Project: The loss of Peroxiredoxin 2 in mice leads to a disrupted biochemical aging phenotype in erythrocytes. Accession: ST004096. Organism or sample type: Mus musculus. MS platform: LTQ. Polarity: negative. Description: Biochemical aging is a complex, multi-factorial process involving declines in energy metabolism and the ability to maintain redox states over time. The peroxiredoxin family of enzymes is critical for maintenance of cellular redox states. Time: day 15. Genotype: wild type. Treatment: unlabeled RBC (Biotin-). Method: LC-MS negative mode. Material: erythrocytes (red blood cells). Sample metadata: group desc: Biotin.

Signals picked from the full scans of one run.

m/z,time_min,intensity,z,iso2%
253.5,5.34,4.2e6,-,-
252.5,5.34,8.6e5,-,-
509.3,5.34,5.4e5,1,5
508.4,5.34,3.6e5,-,-
251.5,5.34,1.7e5,-,-
300.2,5.34,1.2e5,-,-
299.4,5.34,8.1e4,-,-
250.5,5.34,5.9e4,-,-
314.2,5.34,2.6e4,-,-
469.0,5.34,2.1e4,-,-
364.3,5.34,1.9e4,-,-
467.0,5.34,1.8e4,-,-
505.3,5.34,1.8e4,-,-
376.3,5.34,1.8e4,1,-
352.8,5.35,1.4e5,1,-
506.7,5.35,3.4e4,-,-
338.4,5.35,2.7e4,-,-
483.0,5.35,2.2e4,1,-
249.4,5.35,1.9e4,-,-
427.3,5.35,1.6e4,-,-
502.1,5.35,1.6e4,-,-
227.3,5.36,1.7e6,1,2
291.3,5.36,1.3e5,1,25
273.1,5.36,2.5e4,-,-
454.6,5.36,2.4e4,-,-
516.6,5.36,1.7e4,-,-
278.3,5.36,3.1e4,-,-
423.3,5.36,1.8e4,-,-
301.3,5.37,2.2e5,1,-
248.3,5.37,2.3e4,-,-
325.3,5.38,2.3e5,1,-
386.8,5.38,6.4e4,1,-
437.4,5.38,1.7e4,1,-
568.2,5.38,4.9e4,1,-
324.6,5.38,2.9e4,-,-
544.2,5.39,1.2e5,1,7
381.4,5.39,1.6e4,-,-
619.3,5.39,3.8e4,1,-
402.8,5.39,2.3e4,-,-
253.3,5.40,5.5e5,-,-
305.3,5.40,1.3e5,1,10
271.4,5.40,3.1e4,-,-
489.3,5.40,2.6e4,-,-
243.3,5.40,2.3e4,-,-
429.3,5.40,1.6e4,-,-
531.4,5.40,1.6e4,1,-
366.9,5.41,5.3e4,1,-
270.4,5.41,3.8e4,-,-
259.0,5.41,2.4e4,1,-
355.1,5.41,1.9e4,-,-
507.4,5.41,2.0e4,1,-
375.2,5.41,1.7e4,-,-
653.4,5.41,1.6e4,1,-
373.3,5.41,1.5e4,-,-
241.3,5.42,7.4e5,1,-
481.3,5.42,3.8e5,1,8
327.2,5.42,2.4e5,1,-
513.3,5.42,1.8e4,-,-
323.3,5.42,1.6e4,-,-
303.3,5.42,1.3e6,1,-
349.0,5.42,4.6e4,1,-
343.3,5.42,4.6e4,1,-
400.5,5.42,3.3e4,-,-
631.0,5.42,2.2e4,-,-
395.3,5.42,1.6e4,-,-
607.3,5.42,1.5e4,-,-
279.3,5.43,7.5e5,1,-
339.3,5.43,1.7e5,1,8
106.9,5.43,8.4e4,1,-
252.6,5.43,3.3e4,-,-
606.5,5.43,2.1e4,-,-
401.0,5.43,2.0e4,-,-
330.6,5.44,5.2e4,-,-
439.2,5.44,2.8e4,1,-
315.3,5.44,2.3e4,-,-
152.2,5.44,1.6e4,-,-
830.4,5.44,1.5e5,1,-
267.3,5.45,8.4e4,1,-
471.3,5.45,2.4e4,1,-
380.6,5.45,1.7e4,-,-
329.3,5.46,7.6e4,-,-
405.5,5.46,2.3e4,-,-
106.3,5.46,5.0e4,-,-
320.5,5.46,2.2e4,-,-
660.7,5.46,1.9e4,1,-
286.5,5.47,8.1e5,1,-
285.5,5.47,2.1e5,-,-
489.3,5.47,1.3e5,1,12
284.4,5.47,5.0e4,-,-
793.8,5.47,1.6e4,-,-
305.3,5.47,1.1e5,-,-
221.2,5.47,5.5e4,1,-
306.3,5.47,3.9e4,-,-
229.3,5.47,3.3e4,-,-
764.5,5.47,2.5e4,1,24
522.2,5.47,1.9e4,1,-
255.3,5.48,8.6e6,1,2
510.9,5.48,4.4e5,-,-
301.0,5.48,1.3e5,1,-
402.3,5.48,5.5e4,-,-
833.5,5.48,3.0e4,-,-
469.0,5.48,1.9e4,-,-
392.5,5.48,1.8e4,-,-
718.6,5.48,1.8e4,-,-
473.4,5.49,1.2e6,1,6
534.5,5.49,1.1e5,-,-
509.4,5.49,5.2e4,-,-
406.5,5.49,2.1e4,-,-
303.3,5.50,4.9e4,-,-
759.6,5.50,4.6e4,-,-
347.4,5.50,2.9e4,-,-
254.5,5.51,2.0e5,-,-
232.2,5.51,1.2e5,1,6
281.3,5.51,2.1e6,1,-
445.4,5.51,1.5e5,-,-
299.4,5.51,3.0e4,-,-
562.7,5.51,2.8e4,-,-
243.2,5.51,2.8e4,-,-
396.5,5.51,2.3e4,-,-
297.3,5.52,6.3e4,1,-
269.3,5.53,3.6e5,1,-
404.4,5.53,3.4e4,-,-
717.5,5.53,3.3e4,-,-
331.3,5.53,3.3e5,1,8
246.2,5.53,4.7e4,1,-
359.2,5.53,4.0e4,1,-
302.6,5.54,3.9e5,1,3
351.3,5.54,2.2e5,1,9
301.6,5.54,1.1e5,-,-
300.5,5.54,2.6e4,-,-
345.4,5.55,2.8e5,-,-
403.4,5.55,7.8e4,-,-
446.4,5.55,5.9e4,-,-
173.1,5.55,4.5e4,-,-
447.5,5.55,3.0e4,-,-
328.6,5.55,1.9e4,-,-
248.2,5.56,1.2e5,1,-
307.4,5.56,6.8e4,1,-
833.7,5.56,3.2e4,-,-
372.5,5.57,2.3e4,-,-
208.2,5.57,2.1e4,-,-
559.6,5.57,3.8e4,-,-
295.3,5.57,3.1e4,-,-
806.3,5.57,2.3e4,-,-
660.7,5.57,1.9e4,1,-
205.2,5.58,5.0e5,1,3
500.3,5.58,9.2e4,-,-
346.4,5.58,7.8e4,-,-
339.4,5.58,3.8e4,1,-
399.1,5.58,2.3e4,-,-
648.6,5.58,4.0e4,-,-
314.6,5.58,2.6e4,-,-
373.2,5.60,2.2e4,-,-
809.1,5.60,4.2e4,-,-
394.4,5.60,2.6e4,-,-
524.3,5.61,4.5e4,-,-
664.3,5.61,3.4e4,1,-
483.6,5.61,3.3e4,-,-
650.6,5.61,2.9e4,1,-
606.6,5.61,1.7e4,-,-
857.4,5.61,1.6e4,-,-
408.8,5.61,1.6e4,-,-
318.6,5.62,2.8e7,1,2
317.8,5.62,8.9e6,-,-
637.4,5.62,4.6e6,1,5
363.4,5.62,2.2e5,-,-
315.5,5.62,7.4e4,-,-
198.1,5.62,4.7e4,-,-
362.5,5.62,4.6e4,-,-
807.3,5.62,3.8e4,-,-
531.8,5.62,3.8e4,-,-
659.7,5.62,3.1e4,-,-
380.2,5.62,2.6e4,-,-
367.4,5.62,2.3e4,1,-
354.5,5.62,2.0e4,-,-
410.4,5.62,2.0e4,-,-
298.5,5.62,1.9e4,-,-
482.3,5.62,1.8e4,-,-
400.2,5.62,1.8e4,-,-
762.6,5.62,1.7e4,-,-
725.3,5.62,1.5e4,-,-
636.5,5.63,2.0e6,-,-
316.8,5.63,9.9e5,-,-
635.6,5.63,7.0e5,-,-
364.3,5.63,5.2e5,1,3
634.6,5.63,1.5e5,-,-
764.5,5.63,4.4e4,1,24
532.3,5.63,4.3e4,1,-
378.4,5.63,4.0e4,-,-
402.3,5.63,3.8e4,-,-
416.2,5.63,3.6e4,-,-
633.5,5.63,3.5e4,-,-
573.2,5.63,3.0e4,-,-
439.4,5.63,2.9e4,-,-
604.6,5.63,2.4e4,-,-
661.0,5.63,2.4e4,-,-
765.2,5.63,2.0e4,1,-
484.3,5.63,1.9e4,-,-
379.6,5.63,1.9e4,-,-
605.5,5.63,1.8e4,-,-
574.2,5.63,1.8e4,-,-
441.6,5.63,1.6e4,-,-
500.3,5.63,1.4e5,1,-
789.5,5.63,3.2e4,-,-
443.4,5.63,1.8e4,-,-
468.4,5.63,1.7e4,-,-
469.2,5.64,2.6e4,-,-
819.9,5.64,2.3e4,-,-
835.6,5.64,2.1e4,-,-
470.3,5.64,1.6e4,-,-
602.2,5.64,2.9e5,1,-
601.2,5.64,9.6e4,-,-
566.4,5.64,4.3e4,-,-
283.3,5.65,6.8e6,1,2
328.8,5.65,1.5e5,1,-
568.0,5.65,9.9e4,1,-
381.0,5.65,2.3e4,-,-
565.7,5.65,1.8e4,-,-
187.2,5.65,1.6e4,-,-
372.8,5.66,2.1e4,-,-
820.4,5.67,2.3e4,-,-
406.4,5.67,1.8e4,-,-
862.0,5.67,1.8e4,-,-
445.4,5.68,1.3e5,-,-
808.1,5.68,8.4e4,1,-
332.4,5.68,4.3e4,-,-
349.4,5.68,2.3e4,-,-
309.4,5.68,3.6e4,-,-
496.4,5.69,3.0e4,1,-
786.5,5.69,2.2e4,-,-
379.2,5.69,1.7e4,-,-
794.1,5.70,5.3e4,1,19
453.3,5.70,3.4e4,1,18
469.1,5.70,2.2e4,-,-
514.5,5.70,2.1e4,-,-
106.5,5.70,6.9e4,-,-
496.8,5.70,5.8e4,-,-
528.6,5.70,2.3e4,-,-
406.7,5.70,1.9e4,-,-
738.5,5.71,2.7e4,1,-
330.7,5.72,2.7e4,-,-
835.3,5.72,2.0e4,-,-
219.2,5.73,1.6e5,1,-
559.5,5.73,4.5e4,-,-
334.6,5.73,3.2e4,1,-
882.0,5.73,1.8e4,-,-
355.3,5.74,2.7e4,-,-
478.3,5.74,2.1e4,-,-
620.7,5.74,1.7e4,-,-
834.4,5.75,4.6e4,-,-
528.3,5.75,3.0e4,1,-
617.9,5.75,1.7e4,-,-
834.8,5.76,3.3e4,-,-
452.4,5.76,1.7e4,-,-
788.5,5.76,1.5e4,-,-
256.4,5.76,3.8e4,-,-
106.1,5.76,3.4e4,-,-
293.3,5.76,2.0e4,-,-
423.4,5.76,1.9e4,-,-
297.3,5.77,4.1e4,-,-
101.2,5.77,2.7e4,-,-
594.1,5.77,2.4e4,-,-
186.2,5.78,4.5e4,-,-
443.3,5.78,1.9e4,-,-
245.3,5.78,3.0e4,-,-
807.4,5.79,3.3e4,-,-
171.2,5.79,2.9e4,-,-
819.6,5.79,1.8e4,-,-
406.5,5.80,2.3e4,-,-
417.4,5.80,1.7e4,-,-
882.7,5.80,1.6e4,-,-
299.3,5.80,1.5e4,-,-
478.3,5.81,6.7e4,1,-
106.4,5.81,4.3e4,-,-
763.2,5.82,4.2e4,1,-
617.9,5.82,2.5e4,1,-
762.9,5.82,3.6e4,1,-
710.9,5.82,2.7e4,1,-
528.4,5.82,1.9e4,-,-
346.4,5.83,7.4e4,-,-
777.1,5.84,6.9e4,-,-
102.2,5.84,2.6e4,-,-
594.0,5.84,3.7e4,1,-
580.0,5.85,1.9e4,-,-
350.6,5.86,6.6e4,1,-
106.2,5.86,2.8e4,-,-
835.9,5.86,1.9e4,-,-
349.6,5.86,1.8e4,-,-
201.2,5.86,1.7e4,-,-
401.0,5.86,1.6e4,-,-
778.1,5.87,3.5e4,1,-
536.5,5.87,3.1e4,-,-
436.4,5.87,2.0e4,-,-
748.6,5.87,1.6e4,-,-
106.9,5.88,7.5e4,-,-
172.3,5.89,4.8e4,-,-
776.5,5.89,1.6e4,-,-
660.7,5.90,1.7e4,-,-
311.4,5.90,1.3e5,1,-
124.1,5.90,6.7e4,-,-
164.2,5.90,5.5e4,-,-
183.2,5.90,2.8e4,-,-
104.2,5.90,1.7e4,-,-
836.2,5.91,2.4e4,-,-
856.4,5.92,4.5e4,-,-
185.1,5.92,4.1e4,-,-
886.6,5.92,3.8e4,-,-
717.6,5.93,3.2e4,1,-
836.6,5.93,1.9e4,1,-
446.4,5.93,5.2e4,-,-
460.0,5.93,3.0e4,1,11
473.9,5.94,4.2e4,1,-
517.5,5.94,2.0e4,-,-
459.4,5.94,2.0e4,-,-
885.6,5.95,6.6e4,-,-
860.1,5.95,4.9e4,-,-
618.6,5.96,2.3e4,1,-
857.5,5.96,2.7e4,-,-
367.4,5.96,2.4e4,-,-
620.7,5.96,1.8e4,-,-
847.2,5.97,1.7e4,-,-
405.5,5.98,2.0e4,-,-
873.6,5.98,6.3e4,-,-
184.1,5.98,4.6e4,-,-
179.1,5.98,2.4e4,-,-
211.1,5.98,2.1e4,-,-
791.6,6.00,1.8e4,-,-
400.5,6.00,1.6e4,-,-
339.3,6.00,3.2e4,1,-
480.3,6.01,9.4e4,1,7
166.1,6.01,6.0e4,-,-
556.0,6.01,4.1e4,1,-
103.2,6.01,2.7e4,-,-
555.4,6.01,2.2e4,-,-
822.2,6.01,1.9e4,-,-
570.0,6.02,5.4e4,1,10
499.9,6.02,2.9e4,1,11
165.1,6.02,1.4e5,-,-
806.4,6.02,5.5e4,1,-
859.0,6.03,1.9e4,-,-
837.2,6.03,1.7e4,-,-
167.2,6.04,2.1e4,-,-
134.2,6.04,2.1e4,-,-
879.9,6.05,1.9e4,-,-
173.1,6.06,5.6e4,-,-
836.0,6.06,2.2e4,1,-
329.2,6.06,1.9e4,-,-
762.6,6.06,1.9e4,-,-
278.3,6.06,1.6e4,-,-
113.1,6.08,2.7e4,-,-
846.2,6.08,2.6e4,-,-
596.0,6.08,1.8e4,1,-
874.6,6.09,5.1e4,1,-
106.3,6.10,3.3e4,-,-
844.2,6.10,2.3e4,1,-
560.6,6.10,2.3e4,-,-
858.0,6.10,4.1e4,1,-
861.2,6.10,3.3e4,-,-
119.1,6.10,2.0e4,-,-
162.2,6.12,1.7e4,-,-
885.1,6.12,1.6e4,-,-
646.7,6.13,3.2e4,-,-
805.1,6.14,1.9e4,-,-
764.5,6.15,6.2e4,1,-
163.2,6.15,4.4e4,-,-
861.9,6.15,2.6e4,1,20
649.7,6.15,2.4e4,-,-
722.4,6.15,2.0e4,1,-
782.4,6.16,1.1e5,1,16
884.0,6.16,2.5e4,1,-
836.4,6.16,1.6e4,-,-
526.9,6.18,4.7e4,1,8
465.4,6.18,1.9e5,1,10
834.5,6.18,3.7e4,-,-
763.9,6.19,2.0e4,-,-
647.7,6.19,1.8e4,-,-
373.1,6.19,1.6e4,-,-
648.7,6.20,4.8e4,-,-
759.6,6.20,4.3e4,1,-
144.3,6.21,1.9e4,-,-
835.6,6.21,1.6e4,-,-
832.5,6.22,1.2e5,1,-
790.6,6.23,2.3e4,-,-
831.6,6.23,7.9e4,-,-
372.7,6.23,1.7e4,-,-
854.4,6.25,2.1e5,1,18
146.1,6.25,2.2e4,-,-
876.6,6.25,1.8e4,1,-
409.4,6.26,7.4e4,1,11
329.0,6.26,1.5e4,-,-
159.1,6.30,3.9e4,-,-
228.9,6.30,2.9e4,-,-
145.0,6.31,1.4e5,-,-
161.1,6.33,2.7e4,-,-
137.1,6.33,2.4e4,-,-
135.1,6.34,2.9e4,-,-
190.3,6.36,2.4e4,-,-
253.4,6.39,6.0e4,-,-
254.5,6.40,1.7e5,-,-
106.4,6.99,1.7e4,-,-
